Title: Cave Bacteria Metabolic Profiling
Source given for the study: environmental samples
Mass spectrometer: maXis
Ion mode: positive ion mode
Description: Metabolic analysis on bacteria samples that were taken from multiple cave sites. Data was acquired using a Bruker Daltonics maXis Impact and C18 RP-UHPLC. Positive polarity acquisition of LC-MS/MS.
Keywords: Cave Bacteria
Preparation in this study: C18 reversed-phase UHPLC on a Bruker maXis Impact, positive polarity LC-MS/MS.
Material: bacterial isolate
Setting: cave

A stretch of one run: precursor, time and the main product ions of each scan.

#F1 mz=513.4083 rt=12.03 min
++ (4-15%) at m/z 143.1389,159.0768,160.0736,175.1185,211.1477,217.0869,233.2172,257.2626,268.2264,272.2455,283.2612,312.2935,392.2324,404.2272,470.2284,479.2366.
+++ (15-50%) at m/z 256.2657.
++++ (>50%) at m/z 513.4105.

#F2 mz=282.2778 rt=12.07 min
+++ (15-50%) at m/z 116.9715,126.9693,133.9707,137.0998,171.0790,212.1164,213.1309,220.8709,228.8941,230.8688,233.8985,238.8799.
++++ (>50%) at m/z 115.9630,192.8725,210.8825,211.1442,215.8893,225.1281.

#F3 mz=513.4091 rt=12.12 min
++ (4-15%) at m/z 115.0771,135.0797,146.0430,160.1366,178.1141,198.1878,201.2131,224.0864,239.0204,269.2236,283.2625,355.0436,363.1798,365.0991,365.2928,468.4113,510.4187.
++++ (>50%) at m/z 513.4094.

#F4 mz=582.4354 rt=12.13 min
++ (4-15%) at m/z 119.0905,125.1372,149.1308,203.1773,475.9904.
+++ (15-50%) at m/z 95.0840,186.0681,187.0747,189.1654,213.0935,225.0942,227.1072,231.2075,267.1338,393.9628,579.3505,580.3519.
++++ (>50%) at m/z 558.0151.

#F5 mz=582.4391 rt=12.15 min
++ (4-15%) at m/z 137.1311,161.1327,163.1477,189.1636,203.1848,413.9718,455.9845.
+++ (15-50%) at m/z 135.1163,149.1353,191.1768,213.0894,217.1923,225.0876,227.1071,253.1171,579.3478.
++++ (>50%) at m/z 187.0732,558.0151.

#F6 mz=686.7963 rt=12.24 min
+++ (15-50%) at m/z 175.0712,215.1525,331.2028,356.2176,380.2418,389.2566,409.7676,467.3086,505.3317,506.3494,554.3989,620.4179,622.4059,632.4136,643.4691,680.4679.
++++ (>50%) at m/z 642.4719,686.7999.

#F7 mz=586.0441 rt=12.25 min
++ (4-15%) at m/z 93.0736,134.0721,186.0654,187.0703,187.1527,248.9838,289.9393,327.9624,386.0999,393.4698,393.9686,413.9736,455.9848,538.0031,559.0083.
+++ (15-50%) at m/z 475.9934,586.0439.
++++ (>50%) at m/z 558.0159.

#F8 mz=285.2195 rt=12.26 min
+++ (15-50%) at m/z 109.1011,115.9640,117.9586,126.9677,157.0985,176.8564,202.8649,204.8646,215.8906,220.8689,228.8962,230.8658,232.8619,233.8997,238.8801.
++++ (>50%) at m/z 192.8726,210.8843,285.2178.

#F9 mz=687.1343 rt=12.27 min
++ (4-15%) at m/z 175.1322,239.1018,313.1940,351.2338,372.8270,409.7640,503.3302,642.4626,685.4391.
+++ (15-50%) at m/z 352.2459,380.2413,389.2473,447.2888,467.3097,563.3679,643.4728,679.4578.
++++ (>50%) at m/z 687.1324.

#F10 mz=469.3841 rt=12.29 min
++ (4-15%) at m/z 131.0876,132.0977,135.0543,145.0766,162.0920,170.9950,195.0690,196.9697,278.1779,295.9921,317.2840,340.0773,343.1965,343.2223,407.2504,466.5356,467.2937.
++++ (>50%) at m/z 469.3848.

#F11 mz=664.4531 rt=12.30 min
+ (<4%) at m/z 87.0568,107.0532,291.2326,376.2738,383.1589,420.2117,495.2596,602.4788,607.3957,620.4338,623.4243,638.2676,661.4423,662.4433.
++ (4-15%) at m/z 396.2102,438.2220,621.4333.
++++ (>50%) at m/z 664.4523.

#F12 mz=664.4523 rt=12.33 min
+ (<4%) at m/z 117.0903,133.0888,285.3010,333.2753,421.2192,438.2256,439.1959,440.2296,495.2701,607.3950,621.4313,622.4177,622.6215,651.4520,662.4440.
++ (4-15%) at m/z 396.2191,620.4301.
++++ (>50%) at m/z 664.4514.
